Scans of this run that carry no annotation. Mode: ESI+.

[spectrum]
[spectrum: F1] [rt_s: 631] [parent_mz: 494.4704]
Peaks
90.974[199]
128.153[234]
158.967[254]
201.055[209]
220.108[194]
226.949[999]
238.102[194]
241.108[189]
242.286[298]
242.922[199]
249.821[258]
253.138[224]
269.211[184]
270.317[273]
275.162[229]
286.098[224]
311.198[209]
312.052[248]
360.026[234]
362.928[239]
363.785[199]
399.761[239]
409.149[239]
413.263[204]
420.304[234]
424.168[219]
424.278[199]
424.906[209]
430.172[219]
451.350[209]
455.298[214]
491.293[318]
491.365[278]
491.551[214]
492.335[219]
492.551[919]

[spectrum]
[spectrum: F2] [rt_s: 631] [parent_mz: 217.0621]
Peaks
124.097[269]
141.977[298]
198.143[305]
215.097[368]
215.121[999]
215.255[312]

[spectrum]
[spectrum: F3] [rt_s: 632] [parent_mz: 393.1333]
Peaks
109.058[161]
123.120[189]
135.081[150]
137.057[999]
147.118[171]
149.021[832]
149.133[175]
159.076[168]
163.152[207]
164.150[185]
175.070[300]
175.147[396]
188.083[175]
189.164[189]
191.107[435]
191.179[496]
203.106[168]
205.119[171]
213.048[178]
231.139[185]
232.135[161]
243.136[268]
245.150[289]
245.216[168]
257.151[385]
257.226[175]
258.961[153]
267.168[157]
271.154[157]
283.161[153]
284.177[214]
285.189[228]
313.142[161]
313.208[371]
330.984[185]
391.193[250]

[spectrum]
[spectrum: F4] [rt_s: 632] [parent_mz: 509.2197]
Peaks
155.066[138]
187.141[145]
232.071[138]
254.279[145]
256.266[162]
256.294[148]
261.121[165]
284.287[293]
306.890[141]
312.203[138]
327.079[134]
349.183[121]
372.159[128]
376.212[121]
381.173[131]
398.882[169]
421.214[145]
438.234[131]
439.150[165]
441.287[134]
442.293[193]
442.872[131]
451.198[128]
469.340[165]
473.110[165]
475.290[145]
490.529[245]
493.396[155]
494.325[165]
506.203[124]
506.548[162]
507.112[128]
507.202[238]
507.327[999]
507.406[186]
507.569[145]

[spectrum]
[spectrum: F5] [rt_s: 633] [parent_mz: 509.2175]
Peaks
121.097[235]
132.985[149]
179.027[165]
226.948[347]
239.129[169]
241.285[194]
244.069[248]
256.260[182]
269.313[161]
270.316[190]
306.885[169]
318.788[239]
327.202[211]
338.115[161]
373.209[182]
422.224[173]
430.288[153]
441.301[169]
445.288[153]
450.776[169]
451.795[153]
452.298[173]
455.214[161]
458.208[169]
467.803[161]
471.099[211]
472.237[169]
475.334[173]
479.268[157]
489.326[153]
506.235[157]
506.327[194]
506.562[169]
507.321[999]
507.427[169]
507.561[339]

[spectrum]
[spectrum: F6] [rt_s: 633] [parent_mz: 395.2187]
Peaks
95.090[166]
111.115[131]
119.084[189]
121.099[159]
137.059[999]
137.128[150]
149.130[228]
151.075[178]
152.076[202]
161.130[161]
163.074[206]
175.081[163]
175.149[127]
177.093[170]
177.161[138]
189.088[464]
190.092[213]
191.174[209]
192.109[213]
203.102[247]
203.174[142]
217.193[193]
227.109[193]
243.132[133]
258.239[163]
259.167[183]
259.242[226]
285.182[200]
313.216[209]
327.226[153]
339.229[133]
357.146[142]
392.278[185]
393.208[795]
393.297[135]
395.214[168]

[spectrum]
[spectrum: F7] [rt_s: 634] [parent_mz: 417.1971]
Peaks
127.147[134]
149.029[134]
158.969[159]
161.103[104]
167.147[143]
173.082[123]
178.116[126]
203.197[134]
207.096[112]
215.077[176]
216.918[95]
219.106[154]
221.107[106]
222.144[115]
226.950[260]
244.103[104]
254.718[129]
265.962[101]
266.964[120]
276.992[146]
284.167[106]
289.096[104]
301.141[106]
316.713[129]
331.199[162]
331.964[109]
349.177[115]
349.201[159]
351.064[179]
356.172[143]
373.251[123]
414.267[999]
415.196[151]
415.272[389]

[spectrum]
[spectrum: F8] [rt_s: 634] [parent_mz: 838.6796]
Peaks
133.097[114]
213.054[89]
226.950[999]
227.950[93]
244.212[87]
251.214[112]
254.895[114]
265.970[89]
294.936[148]
301.172[89]
315.013[97]
362.928[146]
418.293[87]
423.305[89]
425.297[95]
430.912[227]
441.293[217]
442.301[392]
443.303[144]
456.162[89]
468.837[122]
478.267[89]
499.914[106]
509.287[97]
541.291[89]
561.828[95]
566.889[223]
605.413[106]
634.888[217]
664.975[97]
681.408[97]
699.422[110]
702.859[219]
723.396[100]
770.850[177]
771.487[108]

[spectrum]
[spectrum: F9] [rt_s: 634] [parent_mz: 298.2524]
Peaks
112.122[961]
134.061[845]
149.065[903]
149.128[980]
159.964[787]
168.077[999]
185.157[749]
185.886[711]
198.965[768]
233.222[691]
235.021[749]
250.993[864]
252.876[922]
253.123[845]
257.242[768]
283.182[672]
296.289[864]

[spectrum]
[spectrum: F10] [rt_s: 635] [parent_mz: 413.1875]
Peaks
80.951[537]
105.070[687]
109.112[462]
121.099[562]
137.059[999]
143.082[462]
145.105[637]
149.132[462]
175.114[550]
177.090[487]
178.094[500]
183.151[599]
187.147[512]
189.041[487]
189.102[674]
189.161[487]
190.104[500]
204.114[487]
205.190[674]
215.132[599]
216.132[475]
226.947[487]
241.124[612]
301.138[524]
302.139[500]
314.214[562]
325.222[575]
329.141[512]
349.176[500]
383.137[475]
395.294[587]
396.320[624]
410.470[512]
411.189[487]
411.293[512]
411.353[662]

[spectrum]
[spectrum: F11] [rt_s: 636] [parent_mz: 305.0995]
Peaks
170.144[597]
199.161[517]
257.187[586]
262.915[413]
303.102[999]

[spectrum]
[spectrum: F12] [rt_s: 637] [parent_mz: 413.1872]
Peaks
129.982[392]
137.055[813]
138.078[450]
147.082[372]
161.055[411]
163.065[450]
163.140[392]
173.071[529]
173.100[411]
177.089[500]
177.161[382]
178.091[441]
188.090[431]
188.115[372]
194.103[441]
199.069[392]
205.199[431]
209.062[460]
215.109[450]
226.944[509]
231.142[392]
244.137[529]
277.932[421]
301.140[578]
302.144[666]
313.217[382]
314.218[441]
324.677[529]
342.910[411]
371.160[431]
371.320[470]
372.175[441]
396.304[911]
410.197[431]
411.220[500]
411.336[999]

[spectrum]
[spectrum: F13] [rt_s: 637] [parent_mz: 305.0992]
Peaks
138.092[301]
173.095[252]
222.064[391]
241.239[335]
242.851[384]
303.104[615]
303.138[999]
303.206[252]

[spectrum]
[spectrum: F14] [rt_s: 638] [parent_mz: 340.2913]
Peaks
135.001[958]
142.061[999]
171.031[958]
205.076[857]
212.204[816]
240.242[714]
252.876[857]
254.279[918]
260.151[918]
265.208[836]
271.118[958]
289.251[877]
338.243[816]
338.341[795]

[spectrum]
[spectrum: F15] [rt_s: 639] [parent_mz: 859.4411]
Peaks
123.043[40]
158.957[32]
159.964[35]
226.949[72]
294.953[44]
298.035[34]
320.858[58]
328.114[39]
345.099[39]
362.922[62]
363.931[45]
377.249[33]
423.244[35]
433.288[32]
441.295[999]
441.372[34]
442.299[377]
443.246[32]
447.261[58]
465.262[36]
477.254[36]
486.966[36]
499.254[36]
522.598[32]
524.594[40]
577.309[37]
589.849[40]
631.531[33]
635.322[34]
651.851[40]
654.310[34]
658.500[38]
724.033[35]
855.509[39]
855.582[34]
857.525[90]

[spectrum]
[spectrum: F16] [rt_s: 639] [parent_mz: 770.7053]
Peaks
158.965[137]
189.164[95]
197.979[114]
211.176[84]
223.134[133]
226.950[703]
227.950[101]
228.956[150]
271.093[93]
277.180[87]
282.135[85]
291.235[99]
294.940[93]
300.979[87]
305.139[84]
325.214[140]
343.233[154]
362.926[232]
405.852[89]
409.227[106]
430.913[313]
441.293[999]
446.217[120]
463.240[125]
465.263[220]
466.270[167]
498.899[313]
502.036[85]
566.884[254]
569.354[93]
574.314[89]
634.877[201]
766.476[106]
767.478[283]
767.570[89]
768.496[87]

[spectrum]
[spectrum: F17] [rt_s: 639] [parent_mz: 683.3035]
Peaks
129.987[512]
153.047[437]
158.960[550]
158.979[500]
174.149[475]
187.063[562]
216.917[500]
226.949[975]
251.154[662]
265.960[462]
268.964[475]
303.237[487]
321.255[537]
329.163[599]
339.199[512]
340.352[475]
340.909[462]
342.325[599]
345.239[524]
354.836[587]
363.361[650]
382.165[475]
383.239[599]
394.892[550]
507.925[450]
510.224[575]
515.306[650]
581.322[512]
583.334[524]
585.311[699]
598.322[462]
617.519[450]
635.463[512]
679.483[999]
680.364[450]
681.439[599]

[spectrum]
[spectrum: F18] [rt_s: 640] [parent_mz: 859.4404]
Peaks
147.005[36]
158.965[29]
200.954[32]
203.035[36]
203.174[38]
207.096[36]
221.045[36]
226.950[38]
256.964[43]
267.959[28]
276.160[33]
299.000[29]
315.019[34]
315.156[91]
317.102[28]
346.230[30]
349.165[28]
365.054[28]
365.206[28]
373.112[27]
408.896[28]
421.255[28]
439.277[36]
439.375[28]
441.295[999]
442.298[519]
444.304[37]
449.284[35]
463.260[39]
541.827[30]
593.381[28]
758.590[28]
794.505[28]
839.535[35]
856.658[29]
857.543[71]

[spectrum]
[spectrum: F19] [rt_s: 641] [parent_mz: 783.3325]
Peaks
164.148[326]
226.948[999]
243.018[360]
245.150[340]
271.091[320]
280.165[320]
301.223[326]
329.166[333]
337.105[379]
345.153[466]
353.206[326]
362.927[646]
375.213[500]
376.216[360]
378.903[326]
430.287[373]
435.142[326]
441.300[952]
461.326[419]
463.207[320]
469.265[386]
491.396[373]
498.893[326]
508.345[346]
510.853[513]
515.895[553]
527.316[379]
531.337[346]
578.840[346]
582.849[340]
586.363[340]
651.953[326]
780.547[413]
781.448[646]
781.463[772]
781.524[360]

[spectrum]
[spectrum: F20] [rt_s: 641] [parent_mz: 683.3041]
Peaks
147.118[506]
150.127[543]
165.082[607]
175.071[543]
181.077[594]
200.956[582]
203.103[683]
226.945[746]
232.156[493]
235.130[645]
258.142[493]
261.149[556]
265.137[556]
270.021[657]
273.133[531]
276.160[481]
292.222[531]
299.065[935]
304.148[860]
343.005[582]
387.229[582]
392.265[481]
408.742[506]
441.303[999]
446.871[556]
477.939[468]
479.184[531]
495.285[531]
499.399[582]
616.864[582]
619.416[506]
619.476[493]
679.434[657]
680.464[569]
680.694[543]
681.389[543]

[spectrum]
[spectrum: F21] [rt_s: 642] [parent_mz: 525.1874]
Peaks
108.081[182]
184.883[123]
208.073[159]
210.078[143]
227.195[117]
259.054[140]
272.282[136]
273.093[117]
274.166[127]
275.106[191]
305.079[117]
308.319[133]
313.329[136]
317.896[130]
320.866[159]
325.052[146]
357.147[120]
360.136[140]
388.856[172]
389.857[117]
425.767[152]
437.191[120]
437.878[120]
455.319[133]
473.413[117]
486.587[143]
513.702[130]
519.881[123]
521.834[165]
522.373[143]
522.599[999]
523.230[136]
523.275[169]
523.312[175]
523.508[140]
523.602[334]

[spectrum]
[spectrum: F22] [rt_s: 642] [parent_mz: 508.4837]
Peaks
108.083[218]
111.041[192]
120.989[233]
128.040[180]
128.140[158]
131.084[135]
171.056[162]
184.889[135]
226.946[312]
243.121[237]
243.940[146]
255.282[139]
269.158[169]
282.334[162]
306.888[158]
372.167[143]
372.962[143]
381.207[139]
391.320[195]
427.300[210]
437.245[143]
441.148[143]
441.228[150]
441.290[999]
441.343[135]
442.294[425]
443.370[210]
446.203[135]
459.217[139]
474.297[135]
485.205[177]
488.375[195]
490.492[203]
506.256[165]
506.601[229]

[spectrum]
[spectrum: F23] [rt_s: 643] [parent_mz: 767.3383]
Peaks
90.976[129]
111.085[111]
123.040[123]
158.962[248]
207.093[111]
226.949[843]
247.131[201]
271.092[111]
325.213[330]
335.168[147]
341.214[145]
352.901[115]
359.214[133]
372.191[117]
373.199[117]
414.269[125]
430.914[397]
464.241[158]
465.257[999]
466.257[240]
466.317[160]
498.899[467]
527.308[131]
555.305[279]
564.855[113]
566.886[385]
571.297[149]
573.313[145]
634.868[346]
702.862[137]
742.860[121]
751.503[113]
764.454[121]
765.468[450]
765.545[195]
765.621[158]

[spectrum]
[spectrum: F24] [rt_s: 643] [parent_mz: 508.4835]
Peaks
149.029[151]
172.115[114]
181.126[146]
204.100[134]
226.949[183]
254.283[140]
256.253[171]
256.298[137]
257.299[103]
261.217[126]
270.314[180]
282.319[131]
306.893[214]
346.382[140]
354.367[134]
368.389[128]
371.159[134]
427.281[117]
438.248[106]
439.160[146]
441.295[999]
442.302[263]
442.894[106]
443.308[205]
450.945[131]
453.781[103]
464.401[106]
479.255[134]
492.439[117]
493.561[128]
503.254[128]
505.287[103]
505.343[254]
506.334[114]
506.549[106]

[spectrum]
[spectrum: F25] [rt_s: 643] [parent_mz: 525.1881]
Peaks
109.083[139]
147.072[167]
178.052[171]
184.885[256]
216.925[181]
226.812[142]
235.003[181]
265.963[128]
269.303[153]
270.339[178]
271.085[153]
296.984[135]
299.059[153]
304.965[167]
317.152[185]
320.861[142]
353.114[203]
389.155[174]
391.813[146]
395.212[142]
403.234[188]
405.219[142]
406.201[135]
420.897[153]
431.019[181]
441.292[263]
456.846[142]
461.190[235]
495.255[132]
511.532[156]
521.581[146]
522.333[171]
522.595[999]
523.347[217]
523.412[132]
523.599[409]

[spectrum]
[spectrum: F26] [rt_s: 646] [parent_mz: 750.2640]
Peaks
226.950[12]
654.311[10]
693.342[34]
694.356[11]
695.345[11]
709.379[999]
710.384[396]
711.379[480]
712.383[214]
713.384[35]

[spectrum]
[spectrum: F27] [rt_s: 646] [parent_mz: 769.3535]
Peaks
158.960[159]
165.085[140]
193.164[154]
226.949[999]
227.952[140]
253.080[154]
278.935[140]
291.251[168]
313.168[154]
325.211[376]
357.215[148]
362.919[157]
373.217[157]
379.214[168]
430.912[199]
465.257[988]
466.264[450]
466.315[154]
467.280[179]
471.239[157]
498.899[575]
528.346[137]
531.269[179]
532.278[199]
556.304[185]
566.886[288]
569.318[148]
573.319[307]
574.333[151]
634.872[242]
750.463[145]
765.450[162]
765.549[327]
766.180[154]
766.533[174]
767.484[652]

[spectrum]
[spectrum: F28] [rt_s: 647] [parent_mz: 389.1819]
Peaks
133.079[317]
137.128[301]
149.019[611]
150.025[373]
167.026[381]
184.892[317]
193.062[317]
201.013[357]
214.016[420]
221.127[317]
240.106[420]
252.872[293]
261.162[357]
265.956[373]
270.931[397]
313.361[309]
319.178[388]
325.279[293]
334.207[277]
336.211[333]
342.180[301]
359.212[373]
371.218[547]
373.228[611]
374.233[999]
375.232[539]
386.296[357]
387.189[587]
387.221[317]
389.182[817]

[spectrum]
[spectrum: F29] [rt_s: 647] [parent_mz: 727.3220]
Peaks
121.062[483]
135.002[505]
145.098[558]
157.047[451]
184.888[451]
187.071[440]
199.113[612]
203.038[430]
219.102[569]
242.919[451]
244.140[526]
249.155[494]
252.872[558]
269.149[440]
277.170[430]
311.244[494]
311.286[515]
335.259[515]
337.112[472]
426.898[537]
435.276[451]
441.282[483]
457.841[505]
515.287[440]
593.812[472]
594.914[430]
608.870[430]
614.095[430]
663.333[440]
671.547[558]
685.439[999]
686.432[483]
723.519[558]
724.968[472]
725.437[494]
725.496[709]

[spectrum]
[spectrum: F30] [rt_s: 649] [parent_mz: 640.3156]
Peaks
150.122[616]
203.081[848]
225.107[575]
226.948[834]
241.158[780]
249.108[547]
260.180[684]
265.966[629]
283.145[561]
283.262[766]
295.190[739]
300.892[616]
301.213[753]
311.213[561]
313.210[561]
328.236[602]
364.146[561]
366.158[520]
371.143[534]
381.087[588]
385.021[520]
431.238[588]
465.048[588]
502.209[602]
515.883[520]
569.317[698]
570.334[807]
571.309[547]
572.989[534]
582.281[834]
590.404[616]
636.433[739]
637.367[999]
637.957[534]
638.468[958]
638.598[862]

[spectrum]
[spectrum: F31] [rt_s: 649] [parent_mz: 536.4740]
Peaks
122.100[629]
125.128[390]
167.100[469]
183.215[599]
199.091[479]
203.174[380]
221.977[420]
227.190[390]
230.102[420]
237.143[360]
242.281[360]
265.959[999]
266.135[390]
268.315[510]
284.290[469]
284.331[639]
299.048[430]
363.338[350]
380.854[460]
385.958[500]
398.926[450]
401.004[390]
404.906[370]
447.255[350]
453.778[479]
454.191[370]
470.267[400]
479.250[430]
490.290[450]
492.540[409]
493.255[370]
498.302[409]
533.283[390]
533.336[529]
534.471[390]
534.616[420]

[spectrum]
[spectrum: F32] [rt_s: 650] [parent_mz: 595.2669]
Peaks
128.950[449]
133.060[367]
157.085[438]
158.956[459]
165.935[408]
173.079[418]
173.207[428]
184.883[673]
203.064[459]
226.954[999]
228.993[377]
231.142[724]
242.083[520]
279.121[418]
291.089[479]
294.937[408]
320.861[387]
337.131[397]
362.947[449]
388.847[622]
417.303[489]
425.234[500]
427.218[367]
463.204[387]
489.401[438]
509.306[397]
510.286[489]
525.288[775]
526.887[397]
527.248[367]
527.321[479]
546.277[459]
549.566[418]
558.949[428]
592.378[724]
593.360[581]

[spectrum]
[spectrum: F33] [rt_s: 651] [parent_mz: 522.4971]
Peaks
184.886[776]
216.916[404]
217.095[500]
224.150[436]
259.112[521]
261.095[457]
277.995[478]
295.258[531]
320.862[330]
321.871[383]
337.851[425]
363.869[383]
388.892[383]
391.163[510]
400.944[648]
415.257[393]
441.286[425]
447.726[595]
453.950[372]
455.142[457]
455.324[584]
459.290[521]
484.359[521]
484.452[415]
485.280[478]
485.355[393]
489.299[478]
489.678[425]
489.841[425]
503.304[446]
504.328[446]
505.326[415]
519.339[776]
519.835[457]
520.360[446]
520.574[999]

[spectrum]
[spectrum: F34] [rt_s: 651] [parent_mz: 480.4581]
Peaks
121.101[36]
122.093[31]
179.035[25]
193.150[28]
206.046[23]
241.147[24]
243.941[25]
254.139[29]
256.293[25]
315.170[31]
330.898[25]
338.147[25]
343.157[39]
346.967[25]
355.210[34]
356.119[24]
357.205[25]
373.720[34]
379.198[32]
397.739[29]
400.231[26]
407.047[23]
412.169[27]
413.265[58]
414.263[44]
424.160[24]
441.298[999]
442.299[228]
443.289[32]
443.371[25]
451.152[35]
468.333[23]
477.226[26]
477.309[104]
478.310[46]
478.824[26]

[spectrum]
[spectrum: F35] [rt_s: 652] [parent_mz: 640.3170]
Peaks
158.958[542]
172.117[528]
226.953[956]
227.115[613]
242.858[628]
244.075[613]
261.153[827]
300.966[542]
311.286[999]
333.942[528]
350.903[642]
369.149[542]
369.260[613]
373.159[528]
394.484[542]
417.133[514]
435.031[613]
443.325[656]
488.855[599]
493.225[599]
506.844[727]
506.929[571]
518.350[514]
553.323[585]
569.318[813]
570.306[514]
570.819[528]
573.332[542]
573.851[628]
575.134[656]
581.513[542]
592.291[685]
594.899[642]
637.464[556]
637.957[628]
638.461[984]

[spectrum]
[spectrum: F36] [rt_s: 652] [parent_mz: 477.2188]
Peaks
116.060[650]
122.093[457]
129.984[602]
149.021[530]
173.113[445]
184.894[602]
225.047[433]
226.957[445]
242.283[578]
256.263[578]
270.973[999]
280.079[638]
305.131[481]
331.256[554]
337.138[493]
339.048[554]
349.206[421]
387.814[602]
420.276[590]
431.295[566]
432.293[409]
437.300[915]
441.296[686]
459.283[469]
474.101[385]
474.272[493]
474.342[879]
475.298[590]
475.358[602]

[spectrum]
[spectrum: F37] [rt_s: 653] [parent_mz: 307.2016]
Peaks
111.115[14]
156.966[13]
163.006[17]
168.971[17]
170.959[10]
172.988[20]
174.021[13]
184.998[20]
196.972[14]
223.040[18]
262.870[14]
274.148[13]
289.177[13]
303.026[13]
305.158[999]
305.265[14]
305.301[28]

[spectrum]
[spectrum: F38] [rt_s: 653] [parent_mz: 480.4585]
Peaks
202.070[34]
209.042[27]
229.237[34]
242.291[27]
244.147[28]
256.301[31]
291.890[27]
313.083[23]
315.157[34]
318.398[24]
325.161[24]
337.142[27]
340.196[31]
343.227[33]
362.209[27]
369.788[30]
420.244[23]
431.278[27]
432.297[71]
437.979[25]
441.297[999]
442.302[190]
442.652[34]
443.294[40]
443.325[28]
444.985[25]
477.237[25]
477.318[98]
478.308[79]
478.402[27]

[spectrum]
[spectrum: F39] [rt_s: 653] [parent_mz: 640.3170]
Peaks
133.081[637]
184.892[537]
187.174[762]
188.085[599]
217.154[450]
226.947[999]
228.028[500]
228.954[487]
243.948[587]
247.135[437]
283.266[500]
284.328[500]
291.238[587]
327.231[500]
346.683[587]
359.129[549]
364.895[574]
365.104[537]
384.225[475]
401.945[524]
430.921[437]
437.155[437]
437.189[450]
473.393[437]
501.167[500]
501.292[537]
569.304[437]
569.385[437]
570.316[812]
593.339[475]
595.488[462]
619.632[462]
637.290[612]
637.968[724]
638.393[512]
638.661[462]

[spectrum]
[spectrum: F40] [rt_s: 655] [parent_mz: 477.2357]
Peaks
120.001[313]
185.209[406]
219.135[440]
226.944[229]
228.237[508]
273.177[313]
274.016[398]
280.883[406]
294.180[381]
301.179[373]
307.155[347]
311.937[305]
319.062[389]
337.154[322]
339.203[364]
356.849[432]
367.233[516]
371.152[330]
371.267[339]
371.938[305]
413.954[449]
431.290[999]
432.290[288]
433.304[296]
436.927[347]
439.126[305]
441.297[229]
473.264[305]
474.251[296]
475.095[423]
475.283[449]
475.357[355]

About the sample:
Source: Cyanobacteria
Mass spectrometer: maXis
Preparation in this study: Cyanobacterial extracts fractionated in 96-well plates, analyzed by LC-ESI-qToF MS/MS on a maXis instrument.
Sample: method: LC-ESI-qToF MS/MS, maXis
Project: Cyanobacteria
Accession: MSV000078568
